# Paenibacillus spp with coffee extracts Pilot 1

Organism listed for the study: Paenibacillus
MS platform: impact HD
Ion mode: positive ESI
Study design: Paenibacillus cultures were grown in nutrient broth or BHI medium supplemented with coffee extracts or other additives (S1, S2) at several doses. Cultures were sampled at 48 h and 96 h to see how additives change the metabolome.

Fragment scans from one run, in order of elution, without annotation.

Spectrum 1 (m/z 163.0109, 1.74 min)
{62.977, 7}
{76.996, 4}
{80.977, 4}
{86.019, 15}
{88.998, 100}
{90.002, 7}
{95.011, 4}
{107.015, 3}
{116.875, 5}
{116.999, 25}
{120.046, 4}
{134.889, 4}
{135.010, 27}
{152.901, 4}

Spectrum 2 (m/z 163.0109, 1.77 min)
{62.978, 8}
{76.996, 4}
{86.019, 2}
{88.999, 100}
{90.002, 10}
{107.013, 6}
{116.999, 22}
{118.003, 4}
{135.012, 21}
{136.017, 5}
{144.997, 3}
{163.012, 5}

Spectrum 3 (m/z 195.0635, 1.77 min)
{70.021, 2}
{83.019, 8}
{109.004, 4}
{110.035, 25}
{111.037, 2}
{123.009, 14}
{138.035, 100}
{139.036, 7}
{150.939, 2}
{154.044, 5}
{195.063, 23}

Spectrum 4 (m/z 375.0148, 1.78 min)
{138.035, 4}
{174.978, 4}
{195.064, 16}
{197.103, 4}
{211.005, 5}
{218.975, 14}
{229.017, 4}
{236.987, 21}
{254.999, 36}
{273.011, 100}
{274.016, 11}
{291.023, 11}
{315.006, 9}
{333.019, 16}

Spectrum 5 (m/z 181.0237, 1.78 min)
{79.012, 4}
{88.999, 100}
{90.002, 8}
{91.014, 3}
{100.965, 3}
{107.012, 13}
{116.999, 70}
{118.002, 7}
{135.012, 90}
{136.016, 12}
{144.998, 21}
{146.002, 3}
{163.011, 32}
{164.014, 6}

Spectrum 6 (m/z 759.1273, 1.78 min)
{163.011, 11}
{218.975, 14}
{236.987, 24}
{255.000, 38}
{273.011, 98}
{274.015, 10}
{291.023, 11}
{399.029, 9}
{417.041, 29}
{418.047, 6}
{435.053, 100}
{436.056, 22}
{453.065, 7}
{653.052, 6}

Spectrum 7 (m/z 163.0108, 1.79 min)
{62.977, 6}
{76.996, 3}
{79.012, 2}
{88.999, 100}
{90.002, 8}
{107.013, 4}
{116.998, 21}
{118.002, 2}
{135.012, 19}
{144.997, 3}
{163.011, 3}

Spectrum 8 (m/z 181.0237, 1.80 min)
{62.978, 3}
{76.996, 3}
{79.013, 4}
{88.999, 100}
{90.002, 9}
{91.015, 2}
{107.012, 13}
{116.998, 63}
{118.002, 6}
{135.012, 83}
{136.016, 8}
{144.998, 18}
{163.011, 27}
{164.014, 4}

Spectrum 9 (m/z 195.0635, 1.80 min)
{69.000, 3}
{70.021, 3}
{83.019, 7}
{109.004, 3}
{110.035, 24}
{123.009, 12}
{124.078, 3}
{138.035, 100}
{139.037, 10}
{154.044, 6}
{195.063, 28}

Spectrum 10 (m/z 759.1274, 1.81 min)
{163.011, 10}
{218.975, 12}
{236.987, 22}
{254.999, 40}
{273.011, 94}
{274.015, 10}
{291.024, 10}
{399.030, 10}
{417.042, 28}
{418.045, 6}
{435.053, 100}
{436.056, 20}
{453.063, 7}
{653.049, 5}

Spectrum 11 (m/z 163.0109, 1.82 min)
{62.977, 8}
{76.996, 3}
{88.999, 100}
{90.002, 8}
{107.012, 5}
{116.999, 20}
{118.003, 2}
{135.012, 20}
{136.016, 3}
{145.000, 2}
{163.010, 3}

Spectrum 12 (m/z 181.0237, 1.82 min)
{62.978, 3}
{76.996, 3}
{79.012, 4}
{88.999, 100}
{90.002, 9}
{107.013, 14}
{116.999, 64}
{118.002, 7}
{135.012, 85}
{136.016, 11}
{144.998, 19}
{146.002, 3}
{163.011, 31}
{164.014, 4}

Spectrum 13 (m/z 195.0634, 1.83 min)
{70.020, 2}
{83.019, 9}
{109.004, 6}
{110.035, 27}
{123.009, 18}
{124.078, 3}
{138.035, 100}
{139.037, 7}
{154.044, 6}
{195.063, 30}

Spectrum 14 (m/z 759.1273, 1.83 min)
{163.011, 9}
{218.975, 11}
{236.987, 22}
{255.000, 37}
{273.012, 89}
{274.015, 9}
{291.023, 9}
{399.030, 8}
{417.042, 25}
{418.045, 5}
{435.053, 100}
{436.056, 21}
{437.058, 4}
{453.064, 7}

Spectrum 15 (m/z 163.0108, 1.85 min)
{62.978, 7}
{76.996, 4}
{79.011, 3}
{88.999, 100}
{90.002, 8}
{107.013, 5}
{116.999, 23}
{135.012, 20}
{136.016, 3}
{144.999, 3}
{163.011, 3}

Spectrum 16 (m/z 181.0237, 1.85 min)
{62.978, 3}
{76.996, 3}
{79.012, 5}
{88.999, 100}
{90.002, 9}
{107.012, 12}
{116.998, 64}
{118.002, 7}
{135.012, 83}
{136.016, 12}
{144.998, 18}
{146.002, 3}
{163.011, 27}
{164.014, 4}

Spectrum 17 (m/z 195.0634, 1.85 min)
{70.021, 4}
{83.019, 8}
{98.022, 2}
{109.003, 5}
{110.035, 24}
{111.020, 3}
{111.038, 2}
{123.009, 18}
{124.079, 4}
{138.035, 100}
{139.038, 9}
{154.045, 5}
{195.063, 23}

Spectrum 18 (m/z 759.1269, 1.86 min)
{163.011, 9}
{181.024, 5}
{218.975, 13}
{236.987, 26}
{255.000, 39}
{273.012, 90}
{274.015, 9}
{291.024, 11}
{399.031, 8}
{417.042, 28}
{435.053, 100}
{436.056, 22}
{453.064, 8}
{653.050, 6}

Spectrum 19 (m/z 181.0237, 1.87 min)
{62.978, 3}
{79.012, 4}
{88.999, 100}
{90.002, 8}
{91.014, 2}
{107.012, 10}
{116.999, 56}
{118.002, 6}
{135.012, 68}
{136.017, 9}
{144.998, 14}
{146.002, 2}
{163.011, 23}
{164.014, 4}

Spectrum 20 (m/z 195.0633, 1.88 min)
{69.001, 2}
{70.021, 3}
{83.019, 9}
{109.003, 5}
{110.035, 28}
{123.009, 19}
{124.078, 3}
{138.035, 100}
{139.037, 9}
{154.044, 5}
{195.063, 26}

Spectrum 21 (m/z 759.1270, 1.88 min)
{163.011, 10}
{218.975, 12}
{236.987, 26}
{254.999, 40}
{273.011, 90}
{274.014, 9}
{291.022, 10}
{399.030, 10}
{417.041, 28}
{418.044, 6}
{435.053, 100}
{436.057, 19}
{453.064, 7}
{653.048, 5}

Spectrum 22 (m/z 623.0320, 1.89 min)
{289.927, 7}
{331.941, 11}
{351.948, 9}
{393.962, 22}
{413.969, 14}
{415.964, 13}
{455.981, 19}
{457.977, 6}
{475.988, 22}
{477.984, 37}
{540.003, 96}
{541.006, 10}
{558.013, 31}
{623.031, 100}

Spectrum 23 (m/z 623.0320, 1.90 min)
{289.928, 7}
{331.942, 10}
{351.949, 9}
{393.962, 22}
{413.969, 14}
{415.964, 13}
{455.981, 19}
{457.976, 5}
{475.988, 22}
{477.985, 36}
{540.004, 92}
{541.005, 11}
{558.014, 29}
{623.031, 100}

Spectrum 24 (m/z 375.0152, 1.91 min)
{163.011, 3}
{174.980, 5}
{192.992, 4}
{195.064, 10}
{197.105, 4}
{211.005, 5}
{218.974, 13}
{236.987, 18}
{254.999, 32}
{273.011, 100}
{274.015, 9}
{291.024, 11}
{315.006, 10}
{333.020, 14}

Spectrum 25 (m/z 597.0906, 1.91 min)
{144.998, 6}
{163.011, 100}
{164.014, 9}
{181.021, 4}
{236.986, 6}
{252.963, 6}
{255.000, 13}
{273.011, 31}
{349.975, 5}
{377.973, 14}
{378.978, 37}
{379.984, 6}
{395.982, 4}
{435.051, 9}

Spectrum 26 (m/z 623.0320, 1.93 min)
{289.928, 9}
{331.941, 12}
{351.949, 10}
{393.962, 26}
{413.970, 15}
{415.965, 16}
{455.980, 20}
{457.978, 7}
{475.989, 24}
{477.984, 39}
{540.004, 100}
{541.007, 11}
{558.015, 33}
{623.032, 100}

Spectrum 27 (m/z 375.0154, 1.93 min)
{138.034, 3}
{192.992, 3}
{195.063, 12}
{197.105, 5}
{211.005, 4}
{218.975, 13}
{236.987, 19}
{254.999, 34}
{273.012, 100}
{274.016, 8}
{291.023, 10}
{296.995, 4}
{315.007, 9}
{333.020, 15}

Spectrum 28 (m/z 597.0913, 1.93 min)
{144.997, 6}
{163.011, 100}
{164.015, 10}
{218.976, 5}
{236.987, 8}
{252.960, 8}
{255.000, 13}
{273.012, 28}
{291.025, 6}
{349.974, 6}
{377.971, 17}
{378.980, 39}
{379.981, 7}
{495.021, 5}

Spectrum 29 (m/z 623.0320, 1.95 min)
{289.929, 9}
{331.941, 15}
{351.949, 11}
{393.961, 26}
{413.969, 15}
{415.964, 15}
{455.981, 22}
{457.978, 6}
{475.988, 23}
{477.985, 39}
{540.004, 100}
{541.006, 13}
{558.015, 34}
{623.031, 97}

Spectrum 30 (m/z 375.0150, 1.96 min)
{174.980, 5}
{192.994, 3}
{195.063, 10}
{197.105, 4}
{211.007, 4}
{218.975, 11}
{229.017, 4}
{236.987, 21}
{254.999, 35}
{273.012, 100}
{274.014, 10}
{291.023, 10}
{315.007, 10}
{333.019, 15}
